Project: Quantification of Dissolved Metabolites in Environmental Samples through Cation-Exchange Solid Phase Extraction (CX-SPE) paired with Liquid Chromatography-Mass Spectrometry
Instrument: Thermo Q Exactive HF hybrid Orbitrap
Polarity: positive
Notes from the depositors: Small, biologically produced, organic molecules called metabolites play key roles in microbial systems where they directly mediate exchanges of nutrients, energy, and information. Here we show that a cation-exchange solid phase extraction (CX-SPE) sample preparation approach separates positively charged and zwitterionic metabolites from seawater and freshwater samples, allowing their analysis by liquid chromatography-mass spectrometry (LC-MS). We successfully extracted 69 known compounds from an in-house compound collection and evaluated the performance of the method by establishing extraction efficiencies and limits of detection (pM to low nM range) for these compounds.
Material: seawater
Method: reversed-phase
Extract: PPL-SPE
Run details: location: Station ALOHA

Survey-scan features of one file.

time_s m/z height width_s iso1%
62 326.124 7.8e4 2 -
62 239.139 7.6e4 5 -
63 181.097 3.5e5 3 -
63 261.145 3.2e5 3 -
63 299.072 2.3e5 3 -
63 183.077 1.8e5 2 -
63 145.097 1.7e5 2 -
63 141.034 1.6e5 2 -
63 268.104 1.5e5 2 -
63 258.097 1.3e5 33 -
63 127.039 8.9e4 4 -
63 185.023 8.5e4 6 -
63 238.144 1.9e5 11 -
63 179.082 1.2e5 3 -
63 179.118 1.0e5 2 -
63 129.102 1.0e5 2 -
63 209.092 9.8e4 3 -
63 112.018 7.5e4 1 -
63 179.070 7.1e4 2 -
63 477.216 5.3e5 3 26
63 119.031 3.1e5 2 -
63 202.071 2.3e5 13 -
63 289.126 2.3e5 4 -
63 208.133 1.8e5 13 -
63 135.055 1.4e5 2 -
63 191.023 1.0e5 2 -
63 171.102 1.0e5 3 -
63 282.170 9.3e4 6 -
63 129.091 9.2e4 3 -
63 244.155 8.6e4 3 -
64 152.071 3.6e5 3 -
64 128.036 2.7e5 2 -
64 173.012 2.6e5 2 -
64 107.523 2.1e5 2 -
64 116.529 1.7e5 2 -
64 139.544 1.4e5 1 -
64 399.140 9.7e4 22 -
64 372.093 9.4e4 7 -
64 337.103 9.2e4 10 -
64 109.023 6.9e4 2 -
64 339.119 2.3e5 35 -
64 369.130 2.1e5 38 -
64 328.103 1.5e5 31 -
64 113.024 1.4e5 3 -
64 296.150 1.4e5 15 -
64 348.163 1.3e5 2 -
64 187.094 1.2e5 2 -
64 243.171 1.2e5 2 -
64 206.118 9.5e4 8 -
64 174.954 9.5e4 260 -
64 293.113 9.2e4 41 -
64 418.135 8.8e4 3 -
64 163.075 7.9e4 3 -
64 166.123 7.9e4 16 -
64 221.084 5.1e5 2 -
64 177.112 4.8e5 2 -
64 279.075 2.9e5 2 -
64 264.108 2.6e5 3 -
64 291.192 2.3e5 2 -
64 137.552 2.1e5 2 -
64 215.102 1.7e5 3 -
64 251.103 1.7e5 5 -
64 367.114 1.7e5 20 -
64 330.119 1.5e5 36 -
64 171.035 1.4e5 18 -
64 326.181 1.4e5 2 -
64 338.181 1.4e5 4 -
64 276.098 1.2e5 2 -
64 356.098 1.1e5 31 -
64 189.007 1.1e5 2 -
64 146.154 1.1e5 1 -
64 308.149 1.1e5 5 -
64 364.124 1.1e5 5 -
64 411.140 1.0e5 4 -
64 230.102 1.0e5 6 -
64 268.212 9.6e4 1 -
64 359.109 9.2e4 3 -
64 401.120 8.9e4 4 -
64 324.144 7.9e4 4 -
64 312.119 7.9e4 2 -
65 191.091 5.5e5 3 -
65 233.079 3.4e5 2 -
65 239.103 1.9e5 15 -
65 115.039 1.7e5 2 -
65 353.135 1.5e5 51 -
65 358.113 1.4e5 47 -
65 402.104 1.3e5 11 -
65 362.108 1.3e5 13 -
65 376.124 1.2e5 40 -
65 260.077 1.1e5 11 -
65 371.145 1.0e5 32 -
65 338.135 9.9e4 13 -
65 395.109 9.5e4 2 -
65 404.119 9.1e4 32 -
65 197.081 8.0e4 3 -
65 256.054 5.3e5 2 -
65 123.539 3.8e5 2 -
65 113.065 3.8e5 2 -
65 228.059 3.5e5 2 -
65 179.567 3.0e5 1 -
65 126.042 3.0e5 2 -
65 132.073 2.9e5 2 -
65 114.049 2.7e5 2 -
65 138.566 2.3e5 2 -
65 127.058 2.3e5 2 -
65 114.534 1.9e5 2 -
65 215.028 1.9e5 2 -
65 222.537 1.6e5 12 -
65 142.996 1.3e5 159 -
65 205.044 1.2e5 2 -
65 386.109 1.2e5 39 -
65 308.113 1.1e5 3 -
65 298.092 1.0e5 35 -
65 173.081 9.9e4 9 -
65 167.070 9.8e4 10 -
65 374.145 8.9e4 2 -
65 310.129 8.3e4 5 -
65 155.107 8.2e4 4 -
65 130.069 5.4e5 2 -
65 233.038 3.0e5 2 -
65 142.086 2.7e5 6 -
65 191.075 2.6e5 2 -
65 269.086 2.5e5 2 -
65 232.082 2.3e5 2 -
65 168.066 2.1e5 2 -
65 147.056 1.7e5 2 -
65 232.583 1.7e5 2 -
65 156.066 1.6e5 6 -
65 199.181 1.6e5 6 -
65 397.125 1.4e5 22 -
65 308.016 1.4e5 2 -
65 346.114 1.3e5 31 -
65 103.039 1.3e5 2 -
65 144.052 1.2e5 2 -
65 270.097 1.1e5 28 -
65 400.124 9.9e4 54 -
65 430.135 9.0e4 3 -
65 398.108 8.6e4 8 -
65 296.113 7.9e4 10 -
65 279.134 7.6e4 8 -
65 163.097 3.9e5 2 -
65 284.113 3.9e5 3 -
65 212.114 3.2e5 2 -
65 272.171 3.0e5 3 -
65 311.124 2.8e5 38 -
65 300.202 2.5e5 3 -
65 129.055 1.5e5 8 -
65 219.123 1.4e5 3 -
65 135.548 1.1e5 2 -
65 384.141 9.0e4 6 -
65 242.103 8.9e4 19 -
65 326.087 7.9e4 2 -
65 282.191 6.7e4 2 -
66 116.071 5.6e5 4 -
66 146.081 4.6e5 2 -
66 277.126 4.5e5 3 -
66 152.107 1.9e5 13 -
66 208.118 1.7e5 2 -
66 191.139 1.6e5 2 -
66 181.086 1.0e5 16 -
66 168.063 4.1e5 2 -
66 145.050 3.4e5 3 -
66 189.123 3.0e5 4 -
66 259.115 2.5e5 4 -
66 159.065 1.5e5 3 -
66 416.119 1.1e5 29 -
66 250.144 1.0e5 37 -
66 199.058 8.8e4 2 -
66 298.129 7.9e4 3 -
66 245.113 3.1e5 3 -
66 199.108 2.3e5 7 -
66 240.108 1.5e5 3 -
66 163.075 9.5e4 3 -
66 139.988 8.7e4 6 -
66 169.977 8.2e4 4 -
67 245.063 3.2e5 3 -
67 316.103 1.3e5 28 -
67 268.139 1.2e5 3 -
67 205.981 8.9e4 1 -
67 272.077 8.7e4 5 -
67 127.125 4.0e5 3 -
67 217.118 1.8e5 3 -
67 139.039 9.6e4 16 -
67 332.098 9.5e4 5 -
67 288.144 8.3e4 2 -
67 280.118 7.6e4 2 -
67 152.995 7.0e4 6 -
67 210.076 6.7e4 2 -
67 173.130 3.7e5 3 -
67 345.137 1.2e5 3 -
67 254.102 1.1e5 37 -
67 348.129 1.0e5 46 -
67 109.092 9.5e4 2 -
67 378.140 7.5e4 4 -
67 328.151 7.5e4 3 -
68 200.092 2.7e5 4 -
68 276.108 1.9e5 3 -
68 149.060 1.8e5 6 -
68 234.134 1.7e5 5 -
68 240.087 1.2e5 7 -
68 219.960 9.1e4 2 -
68 292.176 7.8e4 3 -
68 209.092 7.4e4 10 -
68 274.126 4.7e5 2 -
68 276.144 2.6e5 3 -
68 157.097 2.1e5 4 -
68 112.076 2.0e5 12 -
68 236.128 1.6e5 22 -
68 266.139 1.5e5 18 -
68 297.202 1.4e5 2 -
68 387.242 1.0e5 4 -
68 279.111 1.0e5 2 -
68 131.049 1.0e5 3 -
68 222.149 9.5e4 17 -
68 296.136 9.4e4 2 -
68 376.218 9.1e4 4 -
68 239.139 8.2e4 3 -
68 273.145 7.8e4 7 -
68 300.144 7.4e4 3 -
68 245.150 7.0e4 3 -
68 256.129 6.5e4 3 -
68 125.070 1.2e5 6 -
68 370.208 1.1e5 2 -
68 206.139 9.3e4 2 -
68 221.958 8.9e4 1 -
69 275.160 3.3e5 3 -
69 197.042 1.1e5 2 -
69 110.522 9.9e4 9 -
69 154.086 2.7e5 6 -
69 129.102 2.0e5 3 -
69 157.050 1.4e5 3 -
69 194.081 9.8e4 8 -
69 245.100 8.8e4 4 -
69 139.982 8.6e4 145 -
69 132.004 7.0e4 5 -
69 294.170 6.5e4 3 -
69 144.102 2.7e5 3 -
69 192.115 2.6e5 4 -
69 181.026 2.1e5 2 -
69 226.084 1.5e5 2 -
69 220.118 1.5e5 4 -
69 179.079 9.1e4 2 -
69 257.150 7.8e4 3 -
69 158.154 7.1e4 3 -
69 364.124 6.8e4 5 -
70 231.123 1.5e5 3 -
70 213.925 7.9e4 2 -
70 268.176 7.6e4 2 -
70 149.081 2.3e5 2 -
70 254.175 1.4e5 6 -
70 372.129 1.2e5 65 -
70 340.103 1.1e5 32 -
70 173.081 9.9e4 7 -
70 234.113 9.2e4 6 -
70 172.153 7.4e4 6 -
70 367.150 7.4e4 9 -
70 131.071 9.3e4 5 -
70 201.124 8.1e4 3 -
70 428.119 6.4e4 3 -
71 232.118 2.0e5 2 -
71 159.113 8.5e4 2 -
71 316.139 7.9e4 3 -
71 301.140 7.4e4 4 -
71 174.058 7.3e4 1 -
71 281.150 6.4e4 3 -
71 264.123 1.4e5 32 -
71 155.082 8.3e4 5 -
71 167.082 7.6e4 4 -
71 314.217 4.2e5 3 -
71 178.086 9.0e4 7 -
71 196.097 8.6e4 6 -
71 177.950 7.6e4 1 -
71 179.948 7.2e4 2 -
71 111.056 1.4e5 4 -
71 183.065 1.4e5 13 -
71 218.138 9.7e4 3 -
71 239.139 7.7e4 7 -
71 99.014 7.4e4 4 -
72 174.113 1.2e5 5 -
72 260.002 9.9e4 18 -
72 236.985 8.6e4 14 -
72 119.061 1.7e5 3 -
72 264.144 1.3e5 6 -
72 213.278 8.0e4 4 -
72 214.906 7.0e4 4 -
72 326.217 6.7e4 2 -
72 210.170 3.2e5 3 -
72 97.029 2.1e5 4 -
72 182.139 1.7e5 3 -
72 318.155 8.6e4 9 -
72 252.087 7.6e4 6 -
73 103.076 9.2e4 3 -
73 97.008 6.8e4 9 -
73 196.133 6.3e4 3 -
73 101.060 3.3e5 5 -
73 305.121 2.7e5 3 -
73 161.081 1.6e5 3 -
73 438.201 9.8e4 2 -
73 171.065 8.1e4 10 -
73 131.082 7.4e4 2 -
73 352.150 6.9e4 4 -
73 326.160 6.7e4 4 -
73 180.159 3.2e5 3 -
73 328.197 1.5e5 6 -
73 159.011 1.3e5 147 -
73 252.159 1.2e5 22 -
73 133.086 1.2e5 3 -
73 152.128 1.0e5 2 -
73 234.112 7.2e4 5 -
74 307.129 2.2e5 4 -
74 300.165 2.2e5 3 -
74 117.091 1.4e5 3 -
74 283.139 1.3e5 3 -
74 145.000 6.3e4 4 -
74 224.149 5.2e5 3 -
74 179.091 3.6e5 3 -
74 196.118 3.1e5 3 -
74 161.038 2.3e5 3 -
74 149.071 1.4e5 3 -
74 390.187 8.4e4 3 -
74 282.097 8.1e4 17 -
74 141.047 7.8e4 8 -
74 125.071 7.2e4 4 -
74 220.051 6.8e4 8 -
74 97.515 6.6e4 3 -
74 358.161 6.7e4 2 -
74 242.150 6.3e4 2 -
75 90.948 1.0e5 46 -
75 301.092 7.1e4 5 -
75 232.119 1.1e5 16 -
75 307.165 1.0e5 3 -
75 347.211 8.8e4 4 -
75 244.202 3.3e5 2 -
75 206.118 1.4e5 17 -
75 230.102 1.2e5 15 -
75 139.087 1.2e5 3 -
75 165.066 1.1e5 3 -
75 298.129 7.4e4 8 -
76 197.092 3.2e5 3 -
76 386.239 1.2e5 3 -
76 102.128 9.6e4 4 -
76 374.239 1.7e5 6 -
76 462.293 8.3e4 1 -
76 311.160 7.0e4 6 -
76 124.076 3.2e5 4 -
76 351.163 2.3e5 6 -
76 333.152 1.9e5 5 -
76 283.129 1.9e5 7 -
76 460.276 9.7e4 4 -
76 333.166 8.9e4 3 -
76 301.139 8.1e4 3 -
76 223.064 7.6e4 4 -
76 273.145 7.4e4 3 -
76 402.103 7.3e4 2 -
76 322.186 6.9e4 3 -
76 332.098 6.8e4 2 -
77 264.160 3.4e5 3 17
77 198.149 1.6e5 4 -
77 169.086 1.5e5 22 -
77 296.136 1.2e5 3 -
77 166.050 7.5e4 3 -
77 159.102 6.5e4 2 -
77 99.081 1.4e5 3 -
77 343.150 6.5e4 2 -
77 130.008 4.7e5 184 -
77 326.181 7.0e4 2 -
77 226.071 6.7e4 2 -
78 153.102 2.2e5 3 -
78 367.244 1.8e5 3 -
78 243.086 7.8e4 6 -
78 310.129 6.7e4 3 -
78 115.076 3.2e5 3 -
78 98.061 2.3e5 4 -
78 282.170 1.3e5 5 -
78 300.108 1.3e5 28 -
78 357.118 7.0e4 3 -
78 262.129 4.5e5 3 -
78 125.096 3.2e5 3 -
78 107.086 1.7e5 5 -
78 184.043 9.2e4 2 -
78 269.150 7.3e4 9 -
78 200.128 6.8e4 8 -
78 152.995 6.5e4 3 -
78 180.073 5.0e5 2 -
78 255.011 3.7e5 17 -
78 115.964 2.9e5 2 -
78 307.186 2.5e5 3 -
78 125.038 2.4e5 18 -
78 184.986 2.2e5 2 -
78 139.988 2.2e5 3 -
78 130.017 2.1e5 2 -
78 165.046 2.0e5 12 -
78 277.098 1.9e5 2 -
78 120.981 1.8e5 26 -
78 129.020 1.7e5 5 -
78 162.007 1.6e5 24 -
78 124.087 1.5e5 7 -
78 156.991 1.4e5 4 -
78 100.510 1.2e5 5 -
78 316.053 1.2e5 11 -
